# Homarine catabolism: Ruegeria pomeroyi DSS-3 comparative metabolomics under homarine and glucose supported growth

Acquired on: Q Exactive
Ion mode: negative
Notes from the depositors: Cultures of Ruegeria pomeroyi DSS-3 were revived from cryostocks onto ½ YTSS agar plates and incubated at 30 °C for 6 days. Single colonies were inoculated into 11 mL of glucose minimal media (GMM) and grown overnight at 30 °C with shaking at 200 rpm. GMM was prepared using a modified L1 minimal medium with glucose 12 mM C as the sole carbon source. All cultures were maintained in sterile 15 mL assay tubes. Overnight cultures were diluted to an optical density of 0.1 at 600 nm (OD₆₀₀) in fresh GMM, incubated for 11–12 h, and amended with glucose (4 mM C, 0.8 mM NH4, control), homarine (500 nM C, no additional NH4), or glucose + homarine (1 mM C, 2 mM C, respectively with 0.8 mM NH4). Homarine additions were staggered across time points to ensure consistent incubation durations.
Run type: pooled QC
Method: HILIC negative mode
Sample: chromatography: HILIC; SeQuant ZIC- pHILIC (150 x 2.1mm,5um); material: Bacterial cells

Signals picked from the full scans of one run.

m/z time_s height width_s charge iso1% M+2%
115.0290 68 3.6e4 6 - - -
112.0392 68 3.4e4 7 - - -
147.0303 68 3.3e4 8 - - -
171.0668 69 2.5e5 16 - - -
186.0778 69 1.7e5 16 - - -
90.0085 69 1.3e5 12 - - -
162.0665 69 1.2e5 11 - - -
116.0243 69 1.2e5 5 - - -
119.0604 69 1.2e5 11 - - -
112.9981 69 1.2e5 112 - - -
174.0777 69 8.0e4 14 - - -
216.0886 69 7.0e4 13 - - -
158.0464 69 6.9e4 18 - - -
184.0621 69 6.8e4 21 - - -
133.0590 69 6.7e4 11 - - -
133.0397 69 6.1e4 11 - - -
156.0559 69 6.0e4 11 - - -
119.0239 69 5.8e4 20 - - -
227.0338 69 4.7e4 5 - - -
158.0715 69 4.6e4 15 - - -
88.9868 69 3.9e4 19 - - -
118.0036 69 3.5e4 20 - - -
164.0345 69 3.5e4 10 - - -
201.0889 69 3.3e4 13 - - -
96.0555 70 1.4e5 12 - - -
473.2825 70 1.3e5 111 - - -
198.0779 70 1.1e5 18 - - -
63.9994 70 6.5e4 80 - - -
122.0712 70 4.6e4 28 - - -
61.0264 70 3.8e4 37 - - -
110.0236 70 3.6e4 6 - - -
95.0602 70 3.6e4 20 - - -
119.0351 70 3.6e4 13 - - -
129.0547 70 3.5e4 11 - - -
134.0713 71 1.4e5 6 - - -
161.0824 71 1.2e5 11 - - -
137.0346 71 8.5e4 12 - - -
120.0193 71 6.3e4 3 - - -
108.0385 71 5.6e4 34 - - -
138.0299 71 4.9e4 7 - - -
94.0035 71 4.5e4 7 - - -
139.0503 71 4.4e4 15 - - -
228.0888 71 3.8e4 12 - - -
169.0511 71 3.6e4 5 - - -
611.2552 74 1.5e5 14 - - -
78.9177 74 4.4e4 42 - - -
61.0167 75 1.4e5 6 - - -
154.0864 75 8.8e4 122 - - -
239.0594 75 4.1e4 15 - - -
859.3793 75 3.6e4 6 - - -
65.9973 75 2.8e5 20 - - -
298.9430 75 2.6e5 8 - - -
122.0348 75 2.5e5 6 - - -
66.0085 75 2.0e5 6 - - -
365.0603 75 1.2e5 7 - - -
265.1479 75 9.0e4 13 - - -
76.9868 75 7.8e4 19 - - -
401.0273 75 6.9e4 9 - - -
481.0348 75 4.9e4 13 - - -
85.9984 75 4.9e4 39 - - -
72.9919 75 4.4e4 11 - - -
107.0368 76 6.0e4 33 - - -
429.0731 76 5.2e4 7 - - -
415.0571 76 4.3e4 10 - - -
227.0269 76 4.3e4 8 - - -
133.0509 77 2.5e5 5 - - -
567.2290 77 2.0e5 14 - - -
417.0223 77 1.0e5 8 - - -
315.0638 77 9.3e4 10 - - -
248.0799 77 6.9e4 21 - - -
337.0152 77 6.3e4 6 - - -
152.0457 77 5.8e4 5 - - -
351.0449 78 2.2e5 10 - - -
301.0480 78 1.6e5 7 - - -
194.9393 78 5.2e4 70 - - -
61.0267 78 3.6e4 7 - - -
135.9700 78 3.6e4 4 - - -
142.0401 79 4.1e4 5 - - -
293.1759 80 1.7e5 64 1 26 -
287.0325 80 6.1e4 7 - - -
353.0098 81 1.0e5 7 - - -
568.2326 81 5.2e4 15 - - -
241.1443 81 3.6e4 6 - - -
112.9844 83 1.4e5 64 - - -
237.0353 83 8.5e4 6 - - -
273.0027 83 4.3e4 7 - - -
401.0876 84 8.0e4 13 - - -
71.0126 84 4.9e4 34 - - -
99.0552 84 3.8e4 22 - - -
241.0719 85 4.1e4 10 - - -
474.2854 85 3.8e4 10 - - -
223.0195 86 3.3e5 8 - - -
61.0025 86 7.0e4 9 - - -
162.9815 86 5.8e4 5 - - -
253.1444 86 4.7e4 8 - - -
319.1033 86 3.7e4 6 - - -
171.1382 86 1.4e5 17 - - -
115.0025 86 4.3e4 38 - - -
227.0187 86 3.9e4 5 - - -
110.0236 86 3.9e4 13 - - -
